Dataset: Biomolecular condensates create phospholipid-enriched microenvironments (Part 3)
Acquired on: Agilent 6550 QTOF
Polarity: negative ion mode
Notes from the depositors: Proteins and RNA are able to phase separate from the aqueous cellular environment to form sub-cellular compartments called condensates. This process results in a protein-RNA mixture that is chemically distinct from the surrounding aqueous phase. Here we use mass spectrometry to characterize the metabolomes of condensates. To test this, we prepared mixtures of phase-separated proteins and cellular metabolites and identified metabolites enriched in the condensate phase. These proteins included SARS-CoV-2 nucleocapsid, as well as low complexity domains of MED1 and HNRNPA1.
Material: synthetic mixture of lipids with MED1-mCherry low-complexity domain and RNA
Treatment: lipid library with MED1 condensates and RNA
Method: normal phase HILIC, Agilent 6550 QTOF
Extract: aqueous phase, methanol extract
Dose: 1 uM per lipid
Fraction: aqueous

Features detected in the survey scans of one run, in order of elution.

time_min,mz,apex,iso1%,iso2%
1.16,276.997,2.0e4,-,-
1.17,140.986,2.9e4,-,-
1.17,475.122,2.5e4,-,-
1.17,447.091,2.4e4,-,-
1.17,199.028,2.4e4,-,-
1.17,213.043,2.4e4,-,-
1.17,164.002,2.1e4,-,-
1.17,448.063,2.0e4,-,-
1.17,136.994,1.6e4,-,-
1.17,195.032,1.5e4,-,-
1.17,373.012,1.5e4,-,-
1.19,477.111,3.5e4,-,-
1.19,200.003,3.2e4,-,-
1.19,433.073,2.7e4,-,-
1.19,245.987,2.7e4,-,-
1.19,423.941,1.9e4,-,-
1.19,504.054,1.8e4,-,-
1.19,1035.994,1.6e4,-,-
1.21,340.004,2.7e4,-,-
1.21,606.262,1.7e4,-,-
1.22,342.002,3.4e4,-,-
1.22,342.023,3.3e4,-,-
1.22,639.091,2.8e4,-,-
1.22,625.239,2.6e4,-,-
1.22,316.042,2.5e4,-,-
1.22,639.256,2.2e4,-,-
1.22,358.021,2.0e4,-,-
1.22,347.005,2.0e4,-,-
1.22,252.016,2.0e4,-,-
1.22,448.030,1.7e4,-,-
1.22,636.087,1.6e4,-,-
1.22,190.999,1.5e4,-,-
1.22,558.241,1.5e4,-,-
1.22,481.037,1.5e4,-,-
1.22,578.070,1.4e4,-,-
1.24,340.045,3.7e4,-,-
1.24,234.989,3.4e4,-,-
1.24,376.059,3.2e4,-,-
1.24,621.128,3.0e4,-,-
1.24,351.044,2.9e4,-,-
1.24,206.011,2.8e4,-,-
1.24,162.020,2.6e4,-,-
1.24,658.064,2.4e4,-,-
1.24,215.023,2.2e4,-,-
1.24,356.036,2.2e4,-,-
1.24,358.054,1.9e4,-,-
1.24,267.015,1.9e4,-,-
1.24,239.058,1.8e4,-,-
1.24,329.034,1.8e4,-,-
1.24,346.006,1.7e4,-,-
1.24,248.020,1.6e4,-,-
1.24,235.954,1.3e4,-,-
1.26,155.866,3.5e4,-,-
1.26,132.901,1.9e4,-,-
1.26,116.929,1.9e4,-,-
1.26,314.066,1.8e4,-,-
1.26,137.892,1.6e4,-,-
1.27,765.366,2.7e4,-,-
1.29,680.303,3.8e4,-,-
1.29,720.370,3.4e4,-,-
1.29,710.306,2.8e4,-,-
1.29,708.333,2.5e4,-,-
1.31,785.344,3.6e4,-,-
1.31,652.271,3.4e4,-,-
1.31,935.308,2.2e4,-,-
1.32,724.974,3.8e4,-,-
1.32,818.487,3.5e4,57,45
1.32,958.056,3.3e4,-,-
1.32,745.278,3.0e4,-,-
1.32,773.308,2.7e4,62,-
1.32,632.204,2.3e4,-,-
1.32,624.240,2.2e4,-,-
1.32,732.291,1.8e4,-,-
1.34,783.995,2.9e4,-,-
1.34,746.286,2.4e4,-,-
1.34,676.230,1.8e4,-,-
1.35,522.322,3.8e4,-,-
1.35,698.287,2.5e4,-,-
1.35,718.257,2.4e4,-,-
1.35,646.199,2.3e4,-,-
1.35,690.228,1.9e4,-,-
1.35,459.326,1.8e4,-,-
1.35,717.246,1.8e4,-,-
1.37,596.333,3.4e4,-,-
1.37,481.221,2.7e4,-,-
1.37,241.144,1.7e4,-,-
1.37,289.260,1.5e4,-,-
1.41,334.002,3.8e4,-,-
1.41,339.142,3.3e4,-,-
1.41,419.230,3.0e4,-,-
1.41,530.250,2.2e4,-,-
1.41,415.008,2.0e4,-,-
1.42,597.463,3.2e4,-,-
1.42,355.966,2.8e4,-,-
1.42,860.534,2.5e4,-,-
1.44,393.177,2.4e4,-,-
1.44,686.420,2.2e4,-,-
1.45,451.293,2.7e4,-,-
1.45,535.247,2.5e4,-,-
1.45,362.171,2.3e4,-,-
